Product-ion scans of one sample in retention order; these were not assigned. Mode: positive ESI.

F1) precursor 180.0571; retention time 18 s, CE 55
s (30-100%)	152.062, 153.070, 178.078
m (10-30%)	180.057
w (0-10%)	169.065, 177.070

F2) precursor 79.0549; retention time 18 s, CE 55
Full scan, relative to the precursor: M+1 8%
s (30-100%)	79.055
m (10-30%)	53.039, 77.039
w (0-10%)	50.016, 51.024, 52.032, 62.870, 62.944, 62.946, 65.440, 65.448, 70.884, 73.869, 77.055

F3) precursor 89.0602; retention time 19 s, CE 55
s (30-100%)	58.932, 68.020, 71.013

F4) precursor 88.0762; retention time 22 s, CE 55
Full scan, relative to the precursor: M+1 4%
s (30-100%)	88.076
w (0-10%)	69.071, 70.066, 71.078

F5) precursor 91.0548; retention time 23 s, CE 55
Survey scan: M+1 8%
s (30-100%)	91.055
m (10-30%)	65.039
w (0-10%)	63.024

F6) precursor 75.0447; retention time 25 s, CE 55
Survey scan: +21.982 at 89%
s (30-100%)	57.034, 75.045
m (10-30%)	56.050, 56.058
w (0-10%)	52.312, 57.994, 60.628, 60.729, 60.760, 60.771, 62.990

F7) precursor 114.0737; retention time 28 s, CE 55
s (30-100%)	58.030, 86.061, 91.058
m (10-30%)	55.055, 69.071, 73.048
w (0-10%)	59.050, 67.055, 68.046, 68.048, 69.034, 70.908, 97.065, 114.074

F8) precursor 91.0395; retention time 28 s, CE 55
s (30-100%)	65.039
w (0-10%)	79.022

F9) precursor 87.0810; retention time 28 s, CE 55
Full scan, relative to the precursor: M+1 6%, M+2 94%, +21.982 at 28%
s (30-100%)	69.071
m (10-30%)	53.003, 69.034, 81.004

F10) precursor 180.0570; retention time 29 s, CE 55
s (30-100%)	152.062, 153.070, 178.078
m (10-30%)	180.057
w (0-10%)	81.070, 95.086, 169.065, 177.070

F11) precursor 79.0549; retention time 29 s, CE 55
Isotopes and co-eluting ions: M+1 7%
s (30-100%)	79.055
m (10-30%)	53.039, 77.039
w (0-10%)	51.024, 51.995, 57.354, 58.216, 62.982, 65.108, 66.500, 66.589, 69.234

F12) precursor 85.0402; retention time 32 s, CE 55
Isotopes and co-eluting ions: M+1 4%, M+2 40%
s (30-100%)	85.040
m (10-30%)	67.055
w (0-10%)	56.050, 57.034, 57.071, 59.932, 65.039, 70.991, 73.885, 77.051, 77.076, 77.079

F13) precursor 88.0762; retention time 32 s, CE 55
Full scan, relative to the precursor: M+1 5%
s (30-100%)	88.076
w (0-10%)	69.071, 70.066, 74.104

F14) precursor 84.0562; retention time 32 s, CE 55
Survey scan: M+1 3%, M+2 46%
s (30-100%)	55.055, 84.056
w (0-10%)	56.050, 56.058, 57.034, 57.071, 65.039, 67.055, 75.025

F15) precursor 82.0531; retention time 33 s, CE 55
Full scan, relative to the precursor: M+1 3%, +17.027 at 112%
s (30-100%)	55.055, 56.966, 71.030, 79.055
m (10-30%)	53.039, 54.035, 56.050, 80.035
w (0-10%)	55.019, 67.042, 70.889, 72.938

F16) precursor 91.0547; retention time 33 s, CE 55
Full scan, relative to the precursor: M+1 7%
s (30-100%)	91.055
m (10-30%)	65.039
w (0-10%)	54.054, 70.943, 70.989, 71.002, 79.022

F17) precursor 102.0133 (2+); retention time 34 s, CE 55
s (30-100%)	78.998, 97.008
m (10-30%)	120.024
w (0-10%)	60.045, 60.987, 102.013, 143.040

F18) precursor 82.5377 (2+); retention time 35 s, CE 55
s (30-100%)	55.055, 71.030, 82.538
m (10-30%)	56.966, 80.035, 100.025
w (0-10%)	56.050, 59.522, 62.025, 71.530, 72.029, 80.058, 91.543, 121.958

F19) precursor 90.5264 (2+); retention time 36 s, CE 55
s (30-100%)	72.938, 87.005, 113.964, 115.964, 131.974
m (10-30%)	68.953, 71.930, 88.005, 97.010, 116.972
w (0-10%)	98.513, 117.960, 133.975, 154.990

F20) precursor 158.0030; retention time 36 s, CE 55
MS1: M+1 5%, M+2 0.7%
s (30-100%)	78.998, 97.008, 106.992, 125.003
m (10-30%)	55.935
w (0-10%)	60.987, 72.938, 90.948, 107.951, 120.024, 128.951, 130.008, 135.945, 148.019

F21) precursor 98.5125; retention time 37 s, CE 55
s (30-100%)	56.943, 56.966, 68.953, 72.938, 87.005
m (10-30%)	55.935, 57.936, 70.066, 88.005, 90.948, 97.010
w (0-10%)	60.085, 69.960, 73.939

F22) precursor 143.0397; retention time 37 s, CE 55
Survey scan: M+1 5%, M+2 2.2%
s (30-100%)	56.943, 72.938, 78.998, 97.008, 113.964, 120.024
m (10-30%)	55.935, 60.987, 84.960, 90.948, 102.013, 116.972, 138.034
w (0-10%)	121.008

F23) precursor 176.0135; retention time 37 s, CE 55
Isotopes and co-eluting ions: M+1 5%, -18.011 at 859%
s (30-100%)	97.008, 106.992, 125.003
m (10-30%)	55.935, 78.998, 120.024, 128.951, 130.008, 148.055, 166.066
w (0-10%)	90.948, 146.962, 148.019, 171.027

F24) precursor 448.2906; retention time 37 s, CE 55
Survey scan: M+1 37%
s (30-100%)	55.007, 56.054, 73.964, 92.040, 110.857, 133.054, 269.245, 302.178, 304.865, 318.990, 429.507

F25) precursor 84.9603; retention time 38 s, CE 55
s (30-100%)	56.966, 84.960
m (10-30%)	71.953
w (0-10%)	56.050, 57.034, 63.031, 67.055, 69.034, 74.976

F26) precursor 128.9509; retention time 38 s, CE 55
s (30-100%)	97.008
m (10-30%)	78.998, 120.024
w (0-10%)	55.935, 60.987, 69.935, 102.014, 105.956, 123.966, 124.019, 125.003, 128.951

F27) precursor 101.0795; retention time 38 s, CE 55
s (30-100%)	78.998, 97.008
m (10-30%)	58.030, 60.987, 101.080
w (0-10%)	55.055, 58.066, 59.033, 69.034, 70.038, 82.066, 98.008, 98.061

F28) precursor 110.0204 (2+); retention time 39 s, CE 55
s (30-100%)	67.055, 68.953, 86.993, 100.025, 105.004
m (10-30%)	67.936, 67.952, 68.453, 69.071, 81.071, 107.476, 123.014, 128.020, 206.585

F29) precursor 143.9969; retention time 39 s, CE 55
s (30-100%)	62.930, 84.961, 97.008, 116.972, 120.024, 121.967, 139.018
m (10-30%)	73.935, 78.998, 98.032, 103.956, 138.034

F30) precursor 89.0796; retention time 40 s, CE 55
s (30-100%)	68.953, 72.938, 87.005, 89.080
m (10-30%)	67.952, 74.998
w (0-10%)	55.935, 60.958, 70.066, 70.943, 71.930, 72.045, 78.000, 86.007

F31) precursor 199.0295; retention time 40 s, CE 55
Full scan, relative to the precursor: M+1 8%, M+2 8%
s (30-100%)	174.985
m (10-30%)	97.008, 125.003, 175.985
w (0-10%)	55.935, 74.097, 78.998, 84.960, 106.992, 148.019, 154.074, 156.974, 176.014, 176.982

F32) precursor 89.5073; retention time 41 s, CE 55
s (30-100%)	68.953, 72.938, 87.005
m (10-30%)	77.999
w (0-10%)	55.935, 56.966, 60.959, 67.953, 71.930, 71.941, 72.045, 74.998, 86.007, 88.005

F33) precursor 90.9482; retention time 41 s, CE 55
s (30-100%)	56.966, 57.936, 71.930, 72.938, 88.005, 90.948
m (10-30%)	57.934, 65.039, 68.953, 87.005, 89.003
w (0-10%)	64.992, 84.946

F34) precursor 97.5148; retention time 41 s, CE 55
s (30-100%)	55.935, 56.943, 68.953, 72.938
m (10-30%)	56.966, 87.005
w (0-10%)	55.055, 67.952, 70.066, 78.998, 79.025, 86.007, 90.948, 96.010

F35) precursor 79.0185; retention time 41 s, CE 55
s (30-100%)	56.966
m (10-30%)	60.987, 67.511, 72.938, 76.516
w (0-10%)	53.039, 58.505, 60.045, 63.104, 63.998, 65.589, 77.039, 79.019, 79.022

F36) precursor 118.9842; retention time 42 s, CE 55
s (30-100%)	58.066, 59.074, 91.055, 97.008
m (10-30%)	76.934, 94.944
w (0-10%)	59.931, 60.077, 68.953, 72.938, 78.998, 95.050, 96.942, 113.964

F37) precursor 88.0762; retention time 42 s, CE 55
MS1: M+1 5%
s (30-100%)	88.076
w (0-10%)	67.952

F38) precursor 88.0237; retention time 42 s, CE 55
s (30-100%)	66.952, 70.066, 71.014, 88.022

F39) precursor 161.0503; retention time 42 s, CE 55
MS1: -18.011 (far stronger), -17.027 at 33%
s (30-100%)	138.034
m (10-30%)	97.008, 116.972, 161.050
w (0-10%)	72.938, 78.998, 84.960, 90.948, 105.070, 113.964, 114.971, 115.970, 120.024, 146.031

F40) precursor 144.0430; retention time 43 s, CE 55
s (30-100%)	62.930, 84.960, 97.008, 116.972, 120.024, 121.966
m (10-30%)	78.998, 102.893, 103.956, 121.008, 138.034, 139.018
w (0-10%)	75.946, 102.971

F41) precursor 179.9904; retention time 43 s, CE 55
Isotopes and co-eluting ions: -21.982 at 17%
s (30-100%)	152.062, 153.070, 174.985, 178.078
w (0-10%)	97.008, 151.908, 156.975, 169.065

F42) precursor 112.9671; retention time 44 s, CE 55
s (30-100%)	72.938, 90.948
m (10-30%)	71.941
w (0-10%)	58.030, 70.029, 70.943, 71.930, 86.061, 88.953, 108.959

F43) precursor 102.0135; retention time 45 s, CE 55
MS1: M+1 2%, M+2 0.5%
s (30-100%)	97.008
m (10-30%)	60.987, 78.998
w (0-10%)	102.014

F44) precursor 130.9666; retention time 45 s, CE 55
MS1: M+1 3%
s (30-100%)	78.998, 97.008
m (10-30%)	71.930, 89.940, 107.951, 120.024, 125.961
w (0-10%)	60.987, 72.938, 88.113, 90.904, 90.948, 102.013, 130.967

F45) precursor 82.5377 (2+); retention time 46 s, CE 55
s (30-100%)	71.030
m (10-30%)	55.055, 56.966, 71.530, 80.035, 82.538, 100.025
w (0-10%)	56.050, 58.999, 62.025, 72.029, 79.018, 80.058, 118.035

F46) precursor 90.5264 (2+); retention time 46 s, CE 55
s (30-100%)	68.953, 72.938, 87.005, 113.964, 131.975
m (10-30%)	56.966, 71.930, 97.010, 98.513, 115.965, 116.972
w (0-10%)	88.005, 108.959, 154.990

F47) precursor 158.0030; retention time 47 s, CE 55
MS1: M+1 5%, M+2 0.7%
s (30-100%)	78.998, 97.008, 106.992, 125.003
w (0-10%)	55.935, 58.066, 60.987, 72.938, 90.948, 120.024, 128.951, 130.008, 140.144, 148.019

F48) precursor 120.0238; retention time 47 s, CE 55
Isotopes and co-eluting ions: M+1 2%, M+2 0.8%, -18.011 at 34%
s (30-100%)	91.055, 97.008, 120.024
m (10-30%)	62.970, 78.998, 93.898

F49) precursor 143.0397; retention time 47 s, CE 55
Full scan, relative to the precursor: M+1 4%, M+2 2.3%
s (30-100%)	72.938, 78.998, 97.008, 113.964, 120.024
m (10-30%)	56.943, 62.970, 90.948, 96.859, 102.024, 128.849, 131.010, 138.034

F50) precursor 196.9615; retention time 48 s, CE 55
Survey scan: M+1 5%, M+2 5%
s (30-100%)	152.062, 153.070
m (10-30%)	90.977, 141.070, 169.065, 174.985
w (0-10%)	85.098, 115.054, 137.096, 151.054, 154.074, 164.808, 168.089, 179.049

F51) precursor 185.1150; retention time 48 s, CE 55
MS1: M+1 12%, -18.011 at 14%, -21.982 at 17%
s (30-100%)	67.055, 69.071, 73.968, 87.988, 97.065, 116.972, 128.062, 129.070, 174.986
m (10-30%)	55.055, 73.952, 73.994, 105.142, 147.843

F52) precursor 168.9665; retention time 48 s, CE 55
s (30-100%)	68.006, 70.066, 81.071, 90.977, 95.086, 105.964, 116.966, 155.993, 157.935

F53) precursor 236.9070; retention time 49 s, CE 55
s (30-100%)	90.977, 141.064, 141.986, 195.997
m (10-30%)	70.021, 74.043, 105.846, 109.068, 116.893, 122.069, 150.027, 199.155

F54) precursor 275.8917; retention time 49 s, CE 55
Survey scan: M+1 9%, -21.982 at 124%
s (30-100%)	90.977, 259.026
m (10-30%)	51.073, 54.007, 62.013, 132.884, 138.183

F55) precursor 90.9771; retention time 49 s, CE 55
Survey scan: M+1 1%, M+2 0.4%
s (30-100%)	52.351, 54.995, 60.711, 62.982, 68.245, 68.344, 71.335, 84.435

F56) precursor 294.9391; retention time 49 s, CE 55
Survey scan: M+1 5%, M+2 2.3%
s (30-100%)	90.977
w (0-10%)	60.093, 63.028, 63.030, 70.955, 71.082, 77.064, 85.956, 136.818, 139.142

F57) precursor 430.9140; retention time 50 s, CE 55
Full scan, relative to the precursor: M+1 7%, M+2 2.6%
s (30-100%)	90.977
w (0-10%)	158.964, 304.864

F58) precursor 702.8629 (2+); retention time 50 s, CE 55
s (30-100%)	158.964, 226.952
w (0-10%)	202.087, 304.878

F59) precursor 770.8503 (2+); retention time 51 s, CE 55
s (30-100%)	158.964, 226.952

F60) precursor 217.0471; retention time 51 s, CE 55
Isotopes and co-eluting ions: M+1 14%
s (30-100%)	80.948, 105.034, 138.995, 207.073
m (10-30%)	62.913, 68.078, 77.009, 124.085, 198.117, 203.196

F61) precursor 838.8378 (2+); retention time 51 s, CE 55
s (30-100%)	158.964, 226.952
w (0-10%)	159.968, 227.955

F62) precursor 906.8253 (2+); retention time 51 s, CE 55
s (30-100%)	158.964, 226.952
w (0-10%)	159.968, 227.955, 362.926

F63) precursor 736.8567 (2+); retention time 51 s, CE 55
s (30-100%)	158.964, 226.952
w (0-10%)	159.968, 227.955, 304.862, 304.884

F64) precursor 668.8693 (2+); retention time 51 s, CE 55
s (30-100%)	158.964, 226.952
w (0-10%)	159.967, 205.958, 205.968, 227.955, 304.860, 304.879, 616.477

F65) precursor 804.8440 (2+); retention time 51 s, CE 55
s (30-100%)	158.964, 226.952
w (0-10%)	159.968, 227.955, 362.926

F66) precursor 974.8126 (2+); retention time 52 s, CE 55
s (30-100%)	158.964, 226.952
w (0-10%)	159.968, 227.955, 294.939, 362.926

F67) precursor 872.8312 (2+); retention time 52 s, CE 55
s (30-100%)	158.964, 226.952
w (0-10%)	159.968, 227.955, 294.939, 304.873, 362.927

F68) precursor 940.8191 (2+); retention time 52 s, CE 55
s (30-100%)	158.964, 226.952
w (0-10%)	159.968, 227.955, 294.940, 362.926, 430.914

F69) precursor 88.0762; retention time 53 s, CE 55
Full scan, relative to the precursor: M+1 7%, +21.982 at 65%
s (30-100%)	88.076
w (0-10%)	53.917, 56.050, 65.897, 70.066, 80.906

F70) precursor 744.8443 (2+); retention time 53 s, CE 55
s (30-100%)	158.964, 226.952
m (10-30%)	106.951, 174.938, 200.952, 242.926
w (0-10%)	134.019, 158.513, 159.968, 217.361, 227.955, 304.861, 304.882, 1043.624

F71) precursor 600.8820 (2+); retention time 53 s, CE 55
s (30-100%)	90.977, 158.964
m (10-30%)	226.952
w (0-10%)	118.216, 178.211, 288.488, 304.862, 304.884, 447.850, 612.479, 656.206, 821.250, 886.528, 1011.424

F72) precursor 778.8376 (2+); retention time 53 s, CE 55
s (30-100%)	158.964, 226.952
m (10-30%)	174.938, 242.926
w (0-10%)	159.967, 227.955, 228.244, 304.871, 589.512, 671.864, 747.107, 1040.851, 1132.405, 1340.152

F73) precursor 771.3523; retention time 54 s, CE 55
s (30-100%)	90.977, 158.964
w (0-10%)	91.981, 159.967, 226.952, 304.862

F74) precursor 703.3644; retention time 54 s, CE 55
s (30-100%)	90.977, 158.964
w (0-10%)	91.981, 226.952

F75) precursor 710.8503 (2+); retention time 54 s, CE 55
s (30-100%)	158.964, 226.952
m (10-30%)	106.951, 174.938, 242.926
w (0-10%)	152.793, 167.536, 227.955, 304.861, 304.884, 339.495, 961.832, 1044.539, 1250.825

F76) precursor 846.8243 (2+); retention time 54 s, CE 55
s (30-100%)	158.964, 226.952
m (10-30%)	174.938, 242.926
w (0-10%)	159.968, 227.955, 234.474, 294.939, 362.926, 1688.532

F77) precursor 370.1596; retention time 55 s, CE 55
s (30-100%)	51.957, 63.082, 70.995, 73.953, 136.048, 197.051, 218.084, 257.101, 304.875
m (10-30%)	177.926, 184.103

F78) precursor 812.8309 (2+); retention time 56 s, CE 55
s (30-100%)	158.964, 226.952
m (10-30%)	174.938, 200.953, 242.926
w (0-10%)	132.988, 134.019, 159.968, 159.998, 160.035, 199.991, 207.262, 227.955, 362.927

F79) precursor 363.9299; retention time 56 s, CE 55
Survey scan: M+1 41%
s (30-100%)	90.977
w (0-10%)	91.981, 158.964, 159.998

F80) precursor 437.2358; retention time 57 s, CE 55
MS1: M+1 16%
s (30-100%)	437.236
w (0-10%)	63.087, 71.097, 75.004, 112.128, 121.877, 127.087, 204.838, 304.862, 304.882, 334.967, 366.072, 375.718, 394.241

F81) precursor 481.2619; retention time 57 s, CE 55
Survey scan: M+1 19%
s (30-100%)	481.262
w (0-10%)	63.050, 70.900, 71.053, 90.977, 140.972, 180.964, 210.050, 230.990, 304.862, 304.879, 351.920, 382.218, 461.528

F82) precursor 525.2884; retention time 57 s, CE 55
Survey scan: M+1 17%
s (30-100%)	525.289
w (0-10%)	55.001, 59.941, 74.025, 74.047, 74.049, 153.900, 171.892, 184.980, 304.870, 306.023, 375.732

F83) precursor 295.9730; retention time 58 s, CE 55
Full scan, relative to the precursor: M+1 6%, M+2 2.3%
s (30-100%)	159.998
w (0-10%)	90.977, 160.035, 161.002, 205.167, 205.177

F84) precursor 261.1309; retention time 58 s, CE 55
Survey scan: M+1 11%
s (30-100%)	261.131
w (0-10%)	60.955, 61.008, 61.010, 70.066, 96.863, 98.060, 103.055, 107.049, 120.081, 136.076, 140.005, 160.974, 226.912

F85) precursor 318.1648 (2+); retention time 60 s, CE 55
s (30-100%)	159.998, 613.340
m (10-30%)	81.071, 84.081, 99.045, 102.092, 145.050, 202.991, 203.569, 203.581, 217.127, 304.860, 304.881, 614.345

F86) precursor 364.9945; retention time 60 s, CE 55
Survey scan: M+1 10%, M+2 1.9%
s (30-100%)	159.998
w (0-10%)	161.002

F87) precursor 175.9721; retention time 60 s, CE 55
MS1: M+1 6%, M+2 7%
s (30-100%)	78.998, 97.008, 106.992, 113.974, 125.003, 139.019, 148.018, 175.972
m (10-30%)	61.089, 127.067, 153.961

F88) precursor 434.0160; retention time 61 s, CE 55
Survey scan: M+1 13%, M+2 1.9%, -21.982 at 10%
s (30-100%)	159.998
w (0-10%)	161.002

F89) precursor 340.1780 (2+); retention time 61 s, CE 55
s (30-100%)	84.081, 159.998, 179.086, 657.366
m (10-30%)	81.070, 102.092, 110.072, 123.117, 145.050, 178.078, 202.108, 203.673, 304.878, 658.370

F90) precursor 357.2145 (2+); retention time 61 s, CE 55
s (30-100%)	81.071, 84.081, 99.045, 102.092, 114.566, 115.039, 123.117, 143.094, 145.050, 159.065, 159.998, 202.108, 216.123
m (10-30%)	58.066

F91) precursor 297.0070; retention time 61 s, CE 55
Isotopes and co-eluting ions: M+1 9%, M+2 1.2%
s (30-100%)	159.998
w (0-10%)	136.062, 161.002

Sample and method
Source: Bacteroides thetaiotaomicron
Acquired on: Thermo Q-Exactive HF
Study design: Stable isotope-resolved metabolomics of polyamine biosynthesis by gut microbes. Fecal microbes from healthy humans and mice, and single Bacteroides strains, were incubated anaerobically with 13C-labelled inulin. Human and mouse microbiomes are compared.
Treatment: 13C-labelled inulin tracer
Material: microbial cells
Strain: ATCC 29148
Method: Fmoc-derivatization-LC-HRMS
Time: 24 h
Dataset: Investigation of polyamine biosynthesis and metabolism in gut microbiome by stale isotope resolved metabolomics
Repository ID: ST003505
